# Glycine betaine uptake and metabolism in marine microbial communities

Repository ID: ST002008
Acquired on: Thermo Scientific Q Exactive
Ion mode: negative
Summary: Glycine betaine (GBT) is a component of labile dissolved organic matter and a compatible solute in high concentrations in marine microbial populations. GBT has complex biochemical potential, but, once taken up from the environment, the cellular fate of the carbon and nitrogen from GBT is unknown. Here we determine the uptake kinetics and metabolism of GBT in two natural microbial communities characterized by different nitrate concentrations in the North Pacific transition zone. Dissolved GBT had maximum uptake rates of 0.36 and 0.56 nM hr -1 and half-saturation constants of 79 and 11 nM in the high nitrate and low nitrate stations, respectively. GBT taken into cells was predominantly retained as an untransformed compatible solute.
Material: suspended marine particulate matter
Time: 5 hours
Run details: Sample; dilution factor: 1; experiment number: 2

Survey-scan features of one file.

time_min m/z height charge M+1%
7.49 366.6475 1.3e5 - -
7.50 364.6487 1.4e5 - -
7.50 300.6845 1.3e5 - -
7.52 160.8423 4.8e5 - -
7.52 298.6866 1.8e5 - -
7.52 107.0371 1.2e5 - -
7.57 368.6482 1.8e5 - -
7.57 72.0079 1.6e5 - -
7.57 102.0549 1.1e5 - -
7.57 141.0006 1.1e5 - -
7.58 215.0740 2.8e5 - -
7.58 228.0242 2.2e5 - -
7.61 178.8478 1.3e5 - -
7.61 100.0393 1.2e5 - -
7.61 365.6493 1.1e5 - -
7.63 122.0349 3.0e5 - -
7.63 95.0239 2.9e5 - -
7.63 61.0098 2.1e5 - -
7.63 124.0506 2.0e5 - -
7.63 284.7332 1.2e5 - -
7.63 125.0346 1.2e5 - -
7.65 137.9396 1.4e5 - -
7.66 299.6854 4.8e5 - -
7.66 307.6777 2.4e5 - -
7.66 198.0780 1.4e5 - -
7.68 304.6806 5.0e5 - -
7.68 116.9334 2.6e5 - -
7.68 303.8867 1.6e5 - -
7.68 216.8982 1.3e5 - -
7.69 60.8695 5.3e5 - -
7.69 302.6828 3.6e5 - -
7.69 61.0269 3.5e5 - -
7.71 180.8264 6.7e5 - -
7.71 214.0805 1.8e5 - -
7.71 220.7667 1.7e5 - -
7.71 356.8762 1.6e5 - -
7.72 167.8509 2.3e5 - -
7.72 171.8470 1.5e5 - -
7.75 218.8960 1.9e5 - -
7.75 177.0774 1.5e5 - -
